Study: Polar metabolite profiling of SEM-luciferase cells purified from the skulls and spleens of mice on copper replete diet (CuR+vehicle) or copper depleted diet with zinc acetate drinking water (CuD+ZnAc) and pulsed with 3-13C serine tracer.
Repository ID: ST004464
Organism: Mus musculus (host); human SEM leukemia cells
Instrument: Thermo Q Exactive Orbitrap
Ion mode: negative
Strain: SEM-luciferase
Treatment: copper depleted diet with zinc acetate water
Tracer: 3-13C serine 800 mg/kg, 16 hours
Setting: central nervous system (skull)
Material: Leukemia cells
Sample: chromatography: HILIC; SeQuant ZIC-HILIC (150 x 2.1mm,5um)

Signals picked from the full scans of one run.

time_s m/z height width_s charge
216 110.991 1.4e8 15 -
216 257.964 1.1e7 99 -
216 353.976 5.1e6 62 -
218 231.990 4.1e7 101 -
220 164.018 6.7e6 13 -
223 110.991 1.3e8 8 -
223 214.988 6.4e6 95 -
224 277.976 1.0e7 97 -
224 260.969 6.6e6 99 -
225 87.885 2.5e7 33 -
225 172.023 1.3e7 103 -
225 274.980 1.3e7 93 -
226 257.982 4.0e9 103 1
226 138.986 5.7e8 103 -
226 169.992 2.2e8 65 -
226 351.980 4.8e7 102 -
226 205.987 4.6e7 100 -
226 245.982 2.7e7 99 1
226 107.992 1.9e7 73 -
226 234.985 7.3e6 72 -
226 234.970 5.9e6 94 -
226 174.002 5.5e6 86 -
227 396.971 4.2e7 52 -
227 309.986 9.8e6 94 -
228 199.983 1.2e7 100 -
228 258.004 4.9e6 8 -
229 257.873 5.7e6 83 -
231 227.005 2.6e7 100 1
231 164.072 1.1e7 24 -
232 232.974 5.3e7 101 -
232 87.885 2.8e7 10 -
232 258.095 6.9e6 31 -
232 134.007 5.1e6 55 -
232 394.759 4.8e6 48 -
232 154.997 4.6e6 33 -
235 215.995 9.4e6 99 -
235 261.997 6.9e6 71 -
235 398.968 6.6e6 75 -
236 306.986 7.8e8 97 -
237 198.991 1.9e7 102 -
237 308.991 1.2e7 81 -
239 394.932 9.7e6 86 -
239 153.993 8.8e6 44 -
240 124.994 1.1e7 41 -
240 123.999 1.1e7 67 -
242 155.001 4.0e7 96 -
242 228.979 9.1e6 78 -
242 278.984 5.1e6 36 -
243 110.991 1.4e8 15 -
243 162.002 8.1e6 91 -
244 139.990 3.7e7 6 -
244 258.001 1.1e7 100 -
244 225.997 6.8e6 75 -
244 98.743 5.9e6 93 -
244 226.010 4.8e6 93 -
246 87.885 3.4e7 13 -
249 139.986 5.1e6 95 -
250 260.993 3.6e7 91 -
250 197.978 7.6e6 99 -
251 793.943 6.5e7 64 -
251 175.010 8.3e6 86 -
251 795.941 6.6e6 26 -
252 394.925 5.3e6 26 -
254 308.982 7.0e7 96 -
254 154.985 9.0e6 9 -
254 87.995 6.6e6 49 -
255 794.941 2.3e7 62 -
255 394.988 1.3e7 72 -
256 394.993 2.2e7 87 -
256 87.997 1.1e7 61 -
256 791.002 6.7e6 45 -
257 791.947 3.3e8 61 1
257 87.885 3.7e7 21 -
257 395.001 7.9e6 30 -
257 791.019 7.6e6 55 -
258 154.996 4.7e6 18 -
259 394.966 3.4e9 93 1
259 307.990 9.3e7 97 -
260 790.944 9.6e8 61 -
260 153.997 5.3e8 100 -
260 110.991 1.3e8 14 -
260 276.989 5.1e7 80 1
260 139.990 3.7e7 33 -
260 87.884 2.3e7 21 -
260 106.996 1.4e7 87 -
260 321.986 5.2e6 44 -
260 198.002 5.1e6 36 -
262 123.999 1.1e7 30 -
262 228.997 7.4e6 17 -
263 257.996 2.5e7 15 -
263 138.989 5.3e6 13 -
263 205.975 4.9e6 31 -
264 201.992 9.7e6 94 -
265 155.993 2.8e7 101 -
265 257.960 5.1e6 18 -
266 230.991 2.9e7 102 -
266 301.012 1.1e7 64 -
266 261.975 1.0e7 18 -
266 398.957 7.3e6 70 -
266 177.980 6.0e6 16 -
266 395.175 4.8e6 46 -
267 151.981 9.7e6 101 -
268 259.985 4.4e8 103 -
268 303.975 6.8e7 101 1
268 261.982 3.4e7 101 1
268 203.995 1.4e7 93 -
268 258.005 5.5e6 9 -
270 228.013 2.9e7 32 1
270 213.992 1.7e7 99 -
270 275.973 8.0e6 95 -
270 256.975 5.3e6 21 -
270 184.023 4.9e6 78 -
271 89.025 4.9e7 5 -
271 106.996 1.3e7 18 -
271 272.003 1.0e7 31 -
272 269.040 1.0e7 37 -
274 812.925 1.2e7 64 1
274 187.042 4.6e6 8 -
275 181.992 5.6e6 31 -
278 178.993 1.8e7 35 -
278 184.962 7.2e6 24 -
279 426.939 2.1e7 70 1
279 148.994 6.6e6 38 -
279 325.185 6.3e6 53 1
279 311.170 5.3e6 47 -
281 137.105 6.4e6 21 -
282 130.088 4.3e7 23 1
282 147.030 7.5e6 16 -
283 129.020 7.2e6 38 -
284 89.025 5.7e7 6 -
284 908.023 8.7e6 19 1
287 110.991 5.1e7 9 -
291 187.042 9.1e6 6 -
298 203.083 1.8e7 23 -
298 148.044 1.7e7 25 -
304 87.885 6.4e6 8 -
311 758.972 9.8e6 83 -
313 89.025 7.9e7 32 -
317 275.014 1.4e7 104 -
317 177.041 8.8e6 20 -
318 89.025 8.5e7 15 -
327 586.995 6.3e6 64 -
329 111.009 8.5e6 30 -
330 173.010 1.7e7 14 1
330 112.988 7.9e6 24 1
330 99.009 6.8e6 15 -
332 89.025 6.8e7 22 -
332 129.020 2.4e7 21 -
332 233.031 1.2e7 35 1
333 142.999 1.5e7 21 1
334 289.038 1.4e7 5 1
334 391.034 1.2e7 12 1
334 416.948 1.2e7 87 -
335 362.994 1.5e7 104 1
338 110.991 1.2e7 22 -
340 122.991 7.1e6 8 -
341 87.885 5.2e6 30 -
344 114.056 5.7e6 6 -
348 122.991 5.8e6 15 -
353 116.072 6.8e7 24 -
361 114.056 1.3e8 23 1
361 520.965 1.0e7 8 1
363 128.036 1.4e7 34 1
363 124.992 9.6e6 14 -
367 75.009 9.2e6 15 -
368 391.034 8.4e6 16 1
369 364.992 1.3e8 14 1
369 173.010 2.7e7 16 1
369 146.046 1.9e7 15 1
369 189.041 7.1e6 15 -
369 119.035 6.6e6 17 -
371 101.025 6.8e6 42 -
371 321.002 5.4e6 14 1
371 230.011 5.2e6 9 1
371 383.048 5.1e6 31 1
372 152.996 3.1e7 13 -
372 274.001 2.1e7 8 1
372 333.020 1.2e7 13 1
372 181.992 8.3e6 26 -
372 123.999 5.8e6 20 1
372 289.030 5.4e6 14 1
373 461.076 8.6e6 21 1
374 191.020 3.9e7 25 1
374 129.020 3.4e7 55 1
374 303.037 8.0e6 18 1
375 261.062 1.4e8 19 1
376 180.067 7.4e7 15 1
376 375.076 6.2e6 13 -
377 105.020 4.3e7 14 1
377 190.094 8.2e6 15 -
377 219.032 6.8e6 11 1
379 171.030 2.5e7 19 -
379 147.030 1.3e7 84 -
379 151.062 4.7e6 17 -
379 339.201 4.7e6 71 -
380 94.981 6.1e6 9 -
383 323.063 1.3e7 22 1
387 259.047 7.6e6 29 1
399 130.015 9.8e6 36 1
400 287.053 1.0e7 15 1
